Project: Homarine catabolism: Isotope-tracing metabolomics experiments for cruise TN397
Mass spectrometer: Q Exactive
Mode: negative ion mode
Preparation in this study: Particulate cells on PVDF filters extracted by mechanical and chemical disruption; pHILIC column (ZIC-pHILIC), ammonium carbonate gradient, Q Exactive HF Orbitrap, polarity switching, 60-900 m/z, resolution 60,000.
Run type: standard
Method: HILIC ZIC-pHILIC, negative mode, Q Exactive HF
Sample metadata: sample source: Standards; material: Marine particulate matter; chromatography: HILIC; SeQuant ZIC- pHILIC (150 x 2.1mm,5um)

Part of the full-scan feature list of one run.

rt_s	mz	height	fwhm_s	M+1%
209	162.9498	8.4e4	15	-
209	205.0729	6.1e4	11	-
209	103.0390	5.9e4	8	-
209	352.0569	4.6e4	8	-
210	290.0392	2.2e5	9	-
210	155.9787	8.7e4	9	-
211	149.0592	1.2e5	18	-
211	117.0199	6.9e4	7	-
211	115.0058	5.4e4	12	-
212	61.0067	6.5e4	6	-
212	88.0029	7.1e4	5	-
213	169.0513	1.2e5	15	-
213	82.9598	1.0e5	18	-
213	129.0548	7.7e4	139	-
213	131.0606	6.3e4	26	-
213	187.0982	6.1e4	8	-
214	123.0112	2.8e5	26	-
214	134.8937	4.9e4	6	-
215	114.9351	1.1e5	5	-
215	136.9905	8.2e4	9	-
215	99.0553	5.1e4	28	-
216	211.0582	2.2e5	15	-
216	473.2834	5.1e4	19	-
217	227.0038	5.4e4	7	-
218	213.0738	1.0e5	9	-
218	229.0846	5.6e4	26	-
219	337.9068	8.4e4	16	-
219	514.2852	5.1e4	18	-
219	115.0057	5.0e4	10	-
220	85.0032	6.0e4	8	-
220	146.9651	5.2e4	14	-
223	122.0349	3.9e5	5	-
223	213.0893	1.8e5	13	-
223	189.0890	7.4e4	26	-
224	176.0936	5.6e4	22	-
224	80.0107	4.9e4	23	-
224	136.9475	4.8e4	5	-
224	239.1128	4.4e4	10	-
226	61.0170	1.1e5	5	-
226	109.9409	7.3e4	43	-
227	61.0019	2.5e5	6	-
227	96.0444	8.3e4	38	-
228	337.9064	6.7e4	16	-
228	99.0553	6.5e4	15	-
229	140.9677	1.6e5	12	-
229	61.0270	1.1e5	23	-
230	90.0087	5.2e5	15	-
230	110.0430	1.7e5	61	-
230	119.0479	6.1e4	10	-
230	158.0352	5.5e4	16	-
230	164.0652	5.3e4	15	-
230	213.0891	1.3e5	9	-
230	119.0353	1.1e5	15	-
230	218.1047	7.6e4	16	-
230	108.0448	6.7e4	27	-
230	178.0729	6.3e4	44	-
230	83.0433	5.9e4	9	-
231	164.0571	8.1e4	16	-
232	115.0058	5.4e4	9	-
233	114.9352	9.0e4	9	-
234	293.1763	6.9e4	31	-
234	182.0468	5.1e4	10	-
235	61.0014	4.0e5	5	-
235	61.0105	5.3e4	8	-
236	213.0738	1.1e5	6	-
236	238.1278	7.0e4	19	-
236	242.1049	4.7e4	7	-
237	65.9974	5.1e5	35	-
237	108.0192	4.1e5	13	-
237	98.0349	2.6e5	4	-
237	94.0036	2.2e5	5	-
237	112.0506	1.8e5	5	-
237	127.0503	1.8e5	12	-
237	146.0464	1.3e5	4	-
237	213.0890	1.1e5	8	-
237	154.0614	9.5e4	5	-
237	110.0713	9.2e4	10	-
237	229.0844	8.7e4	19	-
237	139.0616	8.6e4	23	-
237	191.0570	8.3e4	20	-
237	243.1000	8.1e4	11	-
237	151.0505	8.0e4	25	-
237	132.0194	7.5e4	15	-
237	205.0726	7.3e4	15	-
237	149.0542	7.1e4	53	-
237	170.9963	7.0e4	66	-
237	152.0823	6.6e4	21	-
237	93.0189	6.6e4	12	-
237	96.0193	6.4e4	18	-
237	134.0463	6.2e4	13	-
237	157.0115	5.7e4	8	-
237	126.0663	5.4e4	16	-
238	117.9277	6.2e4	32	-
238	194.9055	6.0e4	8	-
241	134.0544	5.5e4	13	-
242	87.0440	5.1e5	63	-
242	116.9335	5.3e4	8	-
242	125.0540	4.6e4	5	-
243	170.9963	6.8e4	21	-
243	99.0553	4.8e4	5	-
244	132.0387	7.5e4	5	-
244	189.0892	5.0e4	6	-
245	82.9530	1.8e5	8	-
245	199.0622	5.2e4	8	-
245	126.0299	5.0e4	6	-
246	114.9352	9.5e4	10	-
246	84.9501	6.9e4	7	-
246	223.0737	5.8e4	5	-
246	187.0982	5.4e4	6	-
246	113.0233	5.4e4	10	-
247	133.0591	1.6e5	40	-
247	108.0323	8.4e4	33	-
247	200.0574	8.1e4	25	-
247	336.3278	5.9e4	32	-
247	182.0467	5.3e4	8	-
247	103.0291	5.2e4	12	-
248	112.0142	4.7e4	12	-
249	61.1153	2.9e5	9	-
249	66.0166	7.3e4	22	-
249	82.0481	5.1e4	23	-
250	61.0360	1.4e5	25	-
250	213.0737	1.1e5	21	-
250	114.9351	9.1e4	4	-
250	239.1401	7.5e4	71	-
250	128.0344	5.8e4	17	-
250	117.9276	5.0e4	12	-
250	140.0457	1.2e5	34	-
250	242.1048	4.7e4	11	-
251	101.0346	7.4e4	62	-
251	197.0830	6.3e4	13	-
252	214.0813	1.1e5	14	-
252	116.0343	5.6e4	4	-
253	61.0272	1.3e5	25	-
253	151.0699	6.6e4	7	-
253	122.0544	6.2e4	6	-
253	91.0390	5.9e4	6	-
253	172.0510	5.4e4	13	-
254	135.0555	2.2e5	51	-
254	114.9350	1.2e5	6	-
254	134.0544	6.7e4	10	-
254	123.0078	6.3e4	16	-
254	337.9064	5.1e4	20	-
255	152.0107	2.8e5	16	-
255	183.0671	1.5e5	8	-
255	122.0714	1.4e5	45	-
255	210.0783	1.4e5	45	-
255	74.9927	7.4e4	53	-
255	182.0467	4.9e4	7	-
256	284.2680	1.4e5	82	-
256	61.0168	1.4e5	25	-
256	95.0128	6.1e4	17	-
257	160.0702	6.1e4	15	-
258	94.0400	1.7e5	12	-
258	110.0318	1.1e5	14	-
258	193.0728	7.8e4	24	-
258	113.0233	6.4e4	10	-
258	157.0117	6.4e4	9	-
258	126.0661	4.7e4	12	-
259	177.0776	4.2e5	55	-
259	149.0461	3.7e5	47	-
259	146.0715	3.6e5	62	-
259	121.0397	3.5e5	56	-
259	162.0778	2.8e5	44	-
259	190.0730	2.5e5	44	-
259	174.0779	2.4e5	19	-
259	123.0666	2.4e5	43	-
259	185.0827	2.3e5	14	-
259	160.0621	2.2e5	41	-
259	156.0560	2.1e5	21	-
259	158.0465	2.0e5	33	-
259	117.0198	1.7e5	6	-
259	166.0617	1.5e5	48	-
259	147.0305	1.5e5	6	-
259	63.9994	1.1e5	83	-
259	159.0305	1.1e5	9	-
259	125.0711	1.1e5	14	-
259	227.1050	1.1e5	15	-
259	255.1000	9.2e4	26	-
259	151.0506	8.8e4	9	-
259	180.0773	8.3e4	24	-
259	124.0587	8.2e4	19	-
259	192.0888	8.0e4	16	-
259	227.0003	5.9e4	10	-
259	80.0107	5.4e4	7	-
259	226.0735	4.8e4	16	-
260	84.0080	2.5e5	183	-
260	114.0550	6.9e4	11	-
260	158.0545	5.2e4	8	-
261	108.9954	4.0e5	4	-
261	134.0589	1.1e5	56	-
261	187.0814	7.6e4	9	-
261	172.0703	5.9e4	24	-
261	135.0385	5.5e4	10	-
262	116.9334	6.4e4	12	-
262	82.9599	5.9e4	15	-
262	238.1275	5.3e4	10	-
262	96.0318	5.2e4	7	-
263	172.9573	8.0e4	47	-
264	61.0272	1.3e5	11	-
264	152.0379	1.2e5	17	-
264	114.9352	9.9e4	10	-
264	230.1048	8.9e4	30	-
264	187.0983	6.8e4	15	-
264	336.3279	6.3e4	7	-
264	117.9277	5.8e4	9	-
265	84.0273	1.3e5	12	-
265	199.0621	6.9e4	21	-
266	160.0509	2.1e5	30	-
266	176.0573	9.7e4	42	-
267	110.9911	2.4e5	5	-
268	175.0620	4.7e5	44	-
268	108.0557	4.5e5	63	-
268	172.0623	4.5e5	42	-
268	89.0134	4.2e5	23	-
268	135.0667	4.0e5	41	-
268	116.0244	3.8e5	31	-
268	161.0462	2.9e5	35	-
268	165.0775	2.4e5	19	-
268	119.0241	2.4e5	10	-
268	216.0890	2.1e5	36	-
268	204.0887	2.0e5	19	-
268	191.0934	1.9e5	27	-
268	213.0892	1.9e5	33	-
268	188.0574	1.8e5	20	-
268	164.0458	1.6e5	9	-
268	176.0825	1.6e5	6	-
268	191.0572	1.6e5	14	-
268	158.0716	1.5e5	45	-
268	95.0604	1.5e5	19	-
268	174.0667	1.5e5	29	-
268	110.0713	1.4e5	7	-
268	228.0889	1.4e5	16	-
268	139.0505	1.4e5	16	-
268	93.0196	1.3e5	7	-
268	199.0735	1.3e5	44	-
268	187.0733	1.2e5	12	-
268	143.0355	1.2e5	25	-
268	239.1058	1.1e5	23	-
268	229.0844	1.1e5	30	-
268	201.0889	1.1e5	41	-
268	150.0301	1.0e5	38	-
268	178.0617	1.0e5	31	-
268	215.1049	9.9e4	5	-
268	179.0934	9.8e4	8	-
268	179.0569	9.6e4	17	-
268	139.0616	9.2e4	15	-
268	189.0889	9.2e4	7	-
268	205.0729	9.0e4	15	-
268	151.0505	8.5e4	9	-
268	159.0305	8.2e4	19	-
268	182.0465	7.9e4	7	-
268	200.0575	7.8e4	14	-
268	207.0883	7.7e4	7	-
268	223.0736	7.7e4	19	-
268	214.1095	7.3e4	15	-
268	218.1047	7.0e4	29	-
268	141.0660	6.0e4	16	-
268	239.1134	4.2e4	10	-
269	198.0782	3.2e5	31	-
269	94.0287	2.3e5	60	-
269	187.0621	2.2e5	31	-
269	200.0938	1.8e5	23	-
269	92.0324	1.7e5	55	-
269	61.0271	1.5e5	23	-
269	149.0825	1.4e5	12	-
269	243.1000	9.7e4	32	-
269	87.0189	7.6e4	28	-
269	241.0845	6.5e4	9	-
269	178.0728	6.4e4	4	-
270	84.0192	2.7e5	17	-
270	138.0301	1.4e5	20	-
270	96.0193	9.5e4	10	-
270	154.0614	8.5e4	11	-
270	170.0466	8.3e4	17	-
270	100.0029	8.0e4	49	-
270	252.1005	7.5e4	19	-
270	96.9837	6.1e4	5	-
270	210.0593	1.7e5	7	-
270	169.0514	1.2e5	20	-
270	108.0323	8.2e4	14	-
270	226.9957	5.8e4	28	-
271	73.0158	2.8e5	26	-
271	68.0243	1.2e5	36	-
271	135.9701	9.8e4	44	-
271	61.0040	8.6e4	40	-
272	96.0444	8.5e4	42	-
272	237.0893	8.0e4	55	-
272	119.0434	7.1e4	12	-
272	199.1702	7.0e4	15	-
273	61.0168	1.4e5	7	-
273	214.0815	8.9e4	11	-
273	126.0299	5.8e4	24	-
274	208.9215	2.0e5	13	-
274	320.0846	1.3e5	17	-
274	164.0653	6.8e4	13	-
274	99.0553	6.7e4	12	-
274	157.0116	5.9e4	9	-
274	112.0142	4.9e4	6	-
275	146.0545	1.2e5	20	-
275	101.0346	7.0e4	36	-
276	67.0289	4.7e5	45	-
276	104.0244	2.0e5	24	-
276	76.0028	2.0e5	17	-
276	114.0186	1.7e5	50	-
276	151.0617	1.5e5	29	-
276	240.9823	1.3e5	14	-
276	139.9372	1.1e5	31	-
276	178.0728	7.2e4	6	-
276	445.1117	7.0e4	6	-
277	107.0240	5.3e5	63	-
277	96.0556	5.2e5	44	-
277	162.0666	4.9e5	43	-
277	93.0083	4.5e5	40	-
277	173.0826	4.1e5	48	-
277	74.0236	3.9e5	57	-
277	69.0083	3.9e5	45	-
277	144.0559	3.6e5	52	-
277	134.0715	3.6e5	47	-
277	189.0778	3.3e5	34	-
277	161.0826	3.1e5	34	-
277	119.0605	2.7e5	52	-
277	146.0352	2.6e5	9	-
277	107.0370	2.6e5	37	-
277	142.0402	2.3e5	6	-
277	202.0731	2.3e5	36	-
277	225.0892	2.2e5	34	-
277	188.0937	2.1e5	8	-
277	109.9949	2.0e5	13	-
277	164.0823	1.9e5	40	-
277	173.0462	1.9e5	33	-
277	184.0624	1.7e5	47	-
277	115.0291	1.5e5	43	-
277	211.0736	1.4e5	7	-
277	201.0778	1.3e5	35	-
277	152.0458	1.3e5	48	-
277	114.9352	1.2e5	18	-
277	93.0447	1.2e5	42	-
277	155.0355	1.1e5	22	-
277	176.0936	1.0e5	34	-
277	115.0503	8.7e4	27	-
277	219.0002	6.4e4	6	-
277	134.8937	6.0e4	26	-
277	108.0323	5.8e4	5	-
277	336.3278	5.7e4	8	-
277	131.0605	5.2e4	14	-
277	126.0663	5.1e4	7	-
277	85.0032	5.0e4	9	-
278	200.0575	6.2e4	11	-
278	164.0571	5.3e4	7	-
279	108.0445	7.1e4	23	-
279	217.0844	5.9e4	6	-
280	129.0549	6.1e4	12	-
281	172.0511	8.5e4	10	-
281	61.0048	7.5e4	5	-
281	189.0892	7.1e4	6	-
281	90.9702	5.0e4	20	-
283	109.9410	1.1e5	25	-
284	337.9063	9.9e4	21	-
284	282.9619	9.0e4	22	-
286	114.9351	9.2e4	7	-
287	117.9277	5.7e4	12	-
288	376.0939	1.2e5	13	-
288	61.0092	5.7e4	7	-
289	339.9046	5.9e4	5	-
289	115.0054	5.9e4	22	-
289	336.3278	6.8e4	15	-
289	112.0506	4.5e4	8	-
290	249.9703	2.1e5	150	-
291	329.0856	9.9e4	5	-
291	80.0243	8.9e4	11	-
291	150.0301	7.3e4	8	-
291	169.0513	5.0e4	10	-
292	205.1595	1.6e5	132	-
292	172.9574	1.1e5	24	-
292	293.1765	5.5e4	13	-
292	115.0503	5.4e4	5	-
292	238.1278	4.6e4	13	-
293	149.0824	4.6e4	8	-
294	221.1546	5.5e4	15	-
294	228.0887	5.3e4	9	-
294	201.0889	5.2e4	11	-
295	131.0534	1.5e5	35	-
295	116.9335	6.7e4	16	-
295	121.0591	6.4e4	16	-
295	112.0142	6.1e4	6	-
297	210.0593	1.3e5	29	-
297	82.9598	7.9e4	30	-
298	214.0800	1.3e5	60	-
298	61.0169	9.9e4	12	-
298	94.0036	8.1e4	18	-
298	226.9909	5.3e4	10	-
299	61.9982	1.6e5	213	-
299	380.7146	3.7e5	9	-
299	137.9397	2.7e5	76	-
299	498.8366	8.3e4	5	-
299	239.1401	7.5e4	52	-
299	96.9590	5.6e4	17	-
300	226.8302	3.2e5	10	-
300	394.0022	3.1e5	13	-
300	316.7394	2.5e5	14	-
